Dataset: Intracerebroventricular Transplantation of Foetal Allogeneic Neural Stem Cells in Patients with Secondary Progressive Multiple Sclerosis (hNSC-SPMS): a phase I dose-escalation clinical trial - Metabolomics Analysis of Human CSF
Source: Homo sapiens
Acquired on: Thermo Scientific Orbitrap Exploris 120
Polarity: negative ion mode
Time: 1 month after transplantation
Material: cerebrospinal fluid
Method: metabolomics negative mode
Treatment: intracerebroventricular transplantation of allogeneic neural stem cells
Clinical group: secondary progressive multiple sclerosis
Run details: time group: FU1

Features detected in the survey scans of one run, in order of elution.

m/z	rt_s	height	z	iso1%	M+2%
225.0620	198	1.2e6	-	-	-
641.1074	198	1.1e6	1	47	-
803.1062	198	1.0e6	1	77	63
74.9908	198	9.9e5	-	-	-
150.0092	198	6.6e5	-	-	-
134.8647	198	5.5e5	-	-	-
141.0169	198	4.7e5	-	-	-
93.0013	198	4.5e5	-	-	-
151.0064	198	4.5e5	-	-	-
299.0987	198	2.6e5	-	-	-
658.0971	198	2.4e5	-	-	-
312.1722	198	2.2e5	-	-	-
669.1206	199	1.2e6	-	-	-
118.9328	199	1.1e6	-	-	-
670.1210	199	1.1e6	1	60	-
579.0701	199	6.1e5	-	-	-
669.1750	199	5.6e5	1	63	50
580.0715	199	4.0e5	-	-	-
447.0641	199	3.5e5	-	-	-
160.9375	199	3.4e5	-	-	-
935.1269	199	3.3e5	-	-	-
433.1031	199	3.2e5	-	-	-
275.0544	199	3.1e5	-	-	-
285.0830	199	3.0e5	-	-	-
735.1442	199	2.9e5	-	-	-
277.0514	199	2.3e5	-	-	-
653.1603	199	2.1e5	-	-	-
667.1411	199	2.0e5	-	-	-
316.0572	199	1.9e5	-	-	-
520.3938	199	1.8e5	-	-	-
597.0822	199	1.6e5	-	-	-
211.0463	199	1.3e5	-	-	-
875.4934	199	1.3e5	-	-	-
685.1154	199	4.3e5	1	49	-
117.9328	199	3.3e5	-	-	-
136.8631	199	3.2e5	-	-	-
136.8931	199	9.7e4	-	-	-
465.0919	199	9.8e4	-	-	-
301.0057	200	8.4e5	-	-	-
491.0903	200	7.5e5	1	40	15
463.0957	200	6.4e5	-	-	-
519.1035	200	6.1e5	1	35	-
539.1283	200	4.3e5	-	-	-
433.0661	200	3.2e5	-	-	-
625.1663	200	2.3e5	-	-	-
523.0623	200	1.9e5	-	-	-
270.2520	200	9.8e4	-	-	-
668.1422	200	9.0e4	-	-	-
449.0774	200	1.1e6	1	22	-
123.9021	200	4.7e5	-	-	-
116.9121	200	7.3e4	-	-	-
365.2648	200	1.2e6	-	-	-
367.2618	200	4.5e5	-	-	-
269.2487	200	2.9e5	-	-	-
595.1019	201	7.4e5	-	-	-
135.8948	201	5.2e5	-	-	-
596.1022	201	4.9e5	-	-	-
597.1000	201	3.2e5	-	-	-
341.1741	201	1.9e5	-	-	-
107.9233	201	9.6e4	-	-	-
824.1452	201	3.5e5	1	43	45
132.9002	201	3.3e5	-	-	-
136.8630	201	2.7e5	-	-	-
879.0854	201	2.0e5	-	-	-
137.8919	201	1.8e5	-	-	-
880.0856	201	1.8e5	1	76	-
792.5317	201	1.5e5	-	-	-
419.1512	201	1.5e5	-	-	-
158.9118	201	8.2e4	-	-	-
93.0200	201	1.5e5	-	-	-
147.9588	201	1.4e5	-	-	-
509.1183	201	8.8e4	-	-	-
534.4094	201	3.2e5	-	-	-
627.5569	201	2.2e5	-	-	-
768.5461	201	1.8e5	-	-	-
593.3733	201	1.6e5	-	-	-
700.5285	201	1.4e5	-	-	-
180.0336	201	1.3e5	-	-	-
144.9235	201	8.3e4	-	-	-
146.9118	201	7.5e4	-	-	-
716.5233	202	2.9e5	1	39	-
742.5396	202	2.1e5	-	-	-
776.5600	202	1.6e5	-	-	-
750.5401	202	1.2e5	-	-	-
642.5760	202	1.0e5	-	-	-
460.2276	202	1.0e5	-	-	-
298.1565	202	9.0e4	-	-	-
639.5572	202	8.9e4	-	-	-
400.3069	202	1.3e6	1	30	-
283.2642	202	9.9e5	1	19	-
533.4064	202	9.1e5	-	-	-
533.3519	202	3.8e5	1	22	-
473.3852	202	2.5e5	-	-	-
683.5832	202	2.4e5	-	-	-
477.2891	202	1.6e5	-	-	-
731.0665	202	1.4e5	-	-	-
874.6519	202	1.4e5	-	-	-
583.1019	202	1.4e5	-	-	-
803.5630	202	1.0e5	-	-	-
778.5761	202	1.0e5	-	-	-
309.1743	202	8.6e4	-	-	-
611.3834	202	7.8e4	-	-	-
766.5392	202	1.5e6	1	51	-
455.2317	202	6.5e5	1	27	-
792.5549	202	6.2e5	1	48	-
748.5289	202	4.2e5	1	42	-
613.5413	202	3.3e5	1	50	-
790.5393	202	3.1e5	1	54	-
641.5726	202	2.5e5	-	-	-
277.1844	202	1.2e5	-	-	-
774.5439	202	1.0e5	-	-	-
743.5434	202	9.6e4	-	-	-
752.5590	202	8.9e4	-	-	-
617.4819	202	8.2e4	-	-	-
722.5134	202	8.1e4	-	-	-
815.1788	203	5.2e5	1	72	52
587.3393	203	3.5e5	-	-	-
467.2869	203	2.1e5	-	-	-
740.5235	203	1.5e5	1	73	-
293.1793	203	1.3e5	-	-	-
969.2250	203	1.2e5	-	-	-
253.2173	203	1.1e5	-	-	-
512.3618	203	2.2e5	-	-	-
371.0657	203	2.0e5	-	-	-
443.2421	203	1.9e5	-	-	-
136.8630	203	1.9e5	-	-	-
65.0145	203	1.4e5	-	-	-
112.9551	203	1.4e5	-	-	-
365.1643	203	1.4e5	-	-	-
901.1812	203	1.2e5	-	-	-
589.3360	203	1.2e5	-	-	-
582.1415	203	9.5e4	-	-	-
885.1126	203	9.4e4	-	-	-
844.5633	203	8.3e4	-	-	-
158.8709	203	7.6e4	-	-	-
804.1606	203	7.6e4	-	-	-
902.5223	203	7.6e4	-	-	-
795.1471	203	9.1e5	1	61	67
821.1166	203	5.9e5	1	75	61
857.0930	203	5.1e5	1	72	103
823.1667	203	1.5e5	1	52	-
613.1313	203	7.7e4	-	-	-
241.0390	203	7.6e4	-	-	-
132.9235	203	7.0e4	-	-	-
136.8917	204	1.5e6	-	-	-
952.1254	204	7.4e5	1	85	49
135.8948	204	4.2e5	-	-	-
818.1778	204	1.6e5	1	61	-
822.1661	204	1.6e5	-	-	-
93.0206	204	1.4e5	-	-	-
968.2239	204	1.3e5	-	-	-
803.1605	204	8.5e4	-	-	-
449.0435	204	7.9e4	-	-	-
951.1251	204	7.6e5	-	-	-
945.2023	204	5.3e5	-	-	-
900.1823	204	2.7e5	-	-	-
725.1437	204	9.7e4	-	-	-
595.1559	204	9.3e4	-	-	-
735.1443	204	8.5e4	-	-	-
671.1183	204	8.2e4	-	-	-
523.1338	204	6.5e4	-	-	-
722.1467	204	1.0e6	-	-	-
733.1748	204	1.5e5	-	-	-
970.2228	204	9.9e4	-	-	-
575.1066	204	8.2e4	-	-	-
367.2434	204	1.2e5	-	-	-
653.0748	204	9.5e4	-	-	-
317.0724	204	9.1e4	-	-	-
654.0891	205	1.1e5	-	-	-
597.0997	205	9.4e4	-	-	-
74.9907	205	7.5e4	-	-	-
723.1442	205	5.7e5	-	-	-
99.9257	205	4.5e5	-	-	-
732.1753	205	2.9e5	-	-	-
611.1329	205	2.4e5	1	53	-
748.1896	205	9.7e4	-	-	-
942.2060	205	1.1e6	-	-	-
951.2341	205	3.6e5	1	84	62
955.1226	205	1.7e5	-	-	-
266.1513	205	7.0e4	-	-	-
789.1441	205	9.0e4	-	-	-
269.2486	206	2.2e5	-	-	-
160.9115	206	9.6e4	-	-	-
947.2003	206	1.4e5	-	-	-
376.2788	206	9.6e4	-	-	-
66.0098	206	9.5e4	-	-	-
316.0795	206	7.9e4	-	-	-
298.0511	206	6.8e4	-	-	-
653.0884	206	1.6e5	-	-	-
861.0747	206	1.2e6	1	70	52
873.1072	206	1.6e5	-	-	-
835.1317	206	1.3e5	-	-	-
93.0206	206	1.0e5	-	-	-
366.2497	206	1.0e5	-	-	-
737.1230	207	1.3e5	-	-	-
255.0879	207	1.0e5	-	-	-
505.0516	207	7.2e4	-	-	-
611.0968	207	1.6e5	1	52	43
872.1087	207	1.1e5	-	-	-
874.1069	207	1.1e5	1	67	-
739.1208	207	1.1e5	-	-	-
519.1036	208	6.1e5	1	40	20
555.0803	208	1.7e5	1	29	44
948.1986	208	8.7e4	-	-	-
803.1060	208	1.1e6	1	68	53
857.0929	208	3.6e5	1	61	74
579.1248	208	3.4e5	1	52	35
934.1285	208	3.1e5	-	-	-
946.2016	208	2.8e5	-	-	-
821.1159	208	2.5e5	1	84	61
565.1089	208	2.2e5	1	50	23
447.0640	208	1.9e5	1	29	-
403.0921	208	1.3e5	-	-	-
836.1324	208	9.2e4	-	-	-
733.0655	208	6.8e4	-	-	-
99.9257	208	4.1e5	-	-	-
475.1318	208	1.1e5	-	-	-
805.1764	208	2.1e5	1	68	60
136.8632	208	2.1e5	-	-	-
453.2710	208	7.4e4	-	-	-
795.1468	209	1.4e6	1	64	80
371.0659	209	3.0e5	1	35	-
822.1668	209	2.4e5	1	74	53
877.1055	209	1.7e5	1	59	48
820.1908	209	9.2e4	-	-	-
241.0389	209	8.7e4	-	-	-
524.1118	209	8.4e4	-	-	-
941.2053	209	1.4e6	-	-	-
943.2036	209	1.3e6	1	64	-
667.1413	209	2.0e5	1	55	43
685.1151	209	9.2e4	-	-	-
819.1915	209	8.2e4	-	-	-
820.5621	209	8.1e4	-	-	-
926.5223	209	6.9e4	-	-	-
793.1680	209	1.6e5	1	75	-
366.2214	209	1.3e5	-	-	-
126.9359	209	7.8e4	-	-	-
93.0206	209	1.3e5	-	-	-
163.0401	209	8.0e4	-	-	-
647.1101	209	6.9e4	-	-	-
295.2643	210	6.6e4	-	-	-
241.0726	210	6.5e4	-	-	-
299.0264	210	3.7e5	-	-	-
783.0917	210	8.9e4	-	-	-
141.0169	210	3.8e5	-	-	-
481.0980	210	1.3e5	1	30	38
745.1179	210	1.0e5	-	-	-
655.0684	210	8.3e4	-	-	-
746.1682	211	6.7e4	-	-	-
956.1512	211	3.5e5	1	68	64
365.2465	211	3.4e5	-	-	-
671.1184	211	8.6e4	-	-	-
298.1565	211	8.5e4	-	-	-
168.9894	211	8.5e4	-	-	-
300.0260	211	6.7e4	-	-	-
143.0350	211	7.2e4	-	-	-
756.2406	211	7.0e4	-	-	-
126.9050	212	6.6e5	-	-	-
935.1277	212	1.4e5	-	-	-
373.0452	212	2.4e5	1	26	24
705.0976	212	7.7e4	1	58	66
279.1636	212	7.1e4	-	-	-
240.0809	212	6.5e4	-	-	-
757.2377	212	7.1e4	-	-	-
225.0077	212	7.1e4	-	-	-
875.1439	212	6.6e4	-	-	-
879.0851	212	2.0e5	1	78	68
94.9808	212	1.2e5	-	-	-
818.1586	212	9.9e4	-	-	-
138.8602	212	7.9e4	-	-	-
761.1498	213	3.7e5	1	66	54
824.1452	213	2.4e5	1	64	51
248.5817	213	1.0e5	-	-	-
817.1576	213	9.2e4	-	-	-
804.1608	213	3.4e5	1	62	35
790.1449	213	1.2e5	1	62	38
283.0315	213	1.1e5	-	-	-
755.2398	213	8.0e4	-	-	-
857.1130	213	7.4e4	-	-	-
497.0928	213	9.4e5	-	-	-
803.1601	213	4.0e5	-	-	-
789.1445	213	1.5e5	-	-	-
727.1079	213	7.0e4	-	-	-
367.2618	214	1.4e6	1	21	-
499.0896	214	5.7e5	-	-	-
512.3620	214	2.6e5	-	-	-
277.0513	214	1.4e5	-	-	-
449.2945	214	1.0e5	-	-	-
485.2712	214	9.9e4	-	-	-
425.0711	214	9.8e4	-	-	-
855.1128	214	9.5e4	-	-	-
443.2421	214	8.7e4	-	-	-
670.1209	214	2.5e5	1	68	-
579.0703	214	1.8e5	1	40	-
759.1704	214	1.6e5	-	-	-
161.9136	214	1.3e5	-	-	-
587.3393	214	9.1e4	-	-	-
149.0608	214	8.2e4	-	-	-
823.1672	214	6.7e4	-	-	-
343.1710	214	4.1e5	1	17	-
341.1740	215	1.0e6	-	-	-
669.1205	215	4.1e5	-	-	-
876.5053	215	9.2e4	-	-	-
677.5497	215	9.0e4	-	-	-
839.0824	215	7.7e4	-	-	-
140.9862	215	7.6e4	-	-	-
945.1808	215	7.4e4	-	-	-
163.0401	215	7.2e4	-	-	-
72.9931	215	6.8e4	-	-	-
366.2687	215	7.3e5	1	9	-
795.1469	215	5.4e5	-	-	-
797.1452	215	4.4e5	1	59	26
498.0926	215	3.6e5	-	-	-
821.1165	215	2.3e5	1	47	43
760.1706	215	1.2e5	1	48	-
256.2363	215	1.2e5	-	-	-
129.0557	215	1.2e5	-	-	-
306.2012	215	1.2e5	-	-	-
393.2959	215	9.3e4	-	-	-
903.5248	215	7.3e4	-	-	-
941.0505	215	7.3e4	-	-	-
877.1050	215	7.3e4	1	54	-
237.0985	215	7.1e4	-	-	-
291.2000	215	6.8e4	-	-	-
735.1442	215	6.2e5	1	60	79
857.0925	215	5.5e5	1	73	81
500.0896	215	1.9e5	-	-	-
536.3810	215	1.3e5	-	-	-
731.0663	215	8.7e4	1	45	-
569.3289	215	8.3e4	-	-	-
389.0764	215	6.5e4	-	-	-
371.0659	215	3.0e5	1	19	20
179.0350	215	7.9e4	-	-	-
597.0816	215	6.5e4	-	-	-
856.1142	216	7.5e4	-	-	-
159.9393	216	1.3e6	-	-	-
473.3849	216	3.5e5	-	-	-
160.9375	216	3.5e5	-	-	-
342.1780	216	2.0e5	-	-	-
474.3882	216	2.0e5	-	-	-
158.8709	216	1.5e5	-	-	-
425.1853	216	1.4e5	-	-	-
501.0870	216	1.0e5	-	-	-
116.9439	216	7.2e4	-	-	-
144.9235	216	6.7e4	-	-	-
116.9631	216	6.6e4	-	-	-
132.8679	216	1.1e6	-	-	-
136.8632	216	3.0e5	-	-	-
449.3403	216	2.3e5	1	27	35
146.9119	216	1.2e5	-	-	-
134.8661	216	3.5e5	-	-	-
125.8991	216	3.5e5	-	-	-
127.8973	216	2.0e5	-	-	-
80.9749	216	6.5e4	-	-	-
873.1066	217	1.3e5	-	-	-
83.0251	217	1.2e5	-	-	-
93.0206	217	1.2e5	-	-	-
160.8681	217	7.1e4	-	-	-
215.0328	217	6.8e4	-	-	-
134.8648	217	5.8e5	-	-	-
806.0849	217	1.9e5	1	52	-
803.0869	217	7.6e5	1	57	49
748.1478	217	7.5e5	1	50	43
863.0738	217	2.2e5	-	-	-
123.9021	218	1.4e6	-	-	-
118.9327	218	1.1e6	-	-	-
685.1518	218	7.7e5	1	54	54
125.9003	218	6.6e5	-	-	-
114.9363	218	5.2e5	-	-	-
107.9233	218	1.5e5	-	-	-
223.7983	218	9.1e4	-	-	-
99.9257	218	6.5e5	-	-	-
505.0513	218	4.5e5	1	39	39
861.0742	218	3.5e5	1	82	-
667.1412	218	3.3e5	1	64	50
101.0244	218	2.7e5	-	-	-
417.3406	218	2.3e5	-	-	-
523.0621	218	1.6e5	-	-	-
253.2173	218	1.5e5	-	-	-
845.6100	218	1.4e5	-	-	-
295.2643	218	1.4e5	-	-	-
222.1249	218	9.0e4	-	-	-
683.1724	218	8.0e4	-	-	-
594.3761	218	7.4e4	-	-	-
116.8941	218	7.1e4	-	-	-
806.1349	218	6.4e5	1	65	58
366.2223	218	1.6e5	-	-	-
830.5914	218	1.5e5	-	-	-
392.3094	218	1.4e5	-	-	-
84.9512	218	9.8e4	-	-	-
146.0346	218	8.1e4	-	-	-
864.0731	219	1.5e5	-	-	-
850.4906	219	1.2e5	-	-	-
240.0771	219	8.6e4	-	-	-
222.1213	219	7.2e4	-	-	-
118.9328	219	1.2e6	-	-	-
114.9493	219	4.2e5	-	-	-
803.1050	219	3.7e5	1	75	63
593.3732	219	1.8e5	-	-	-
131.0350	219	1.1e5	-	-	-
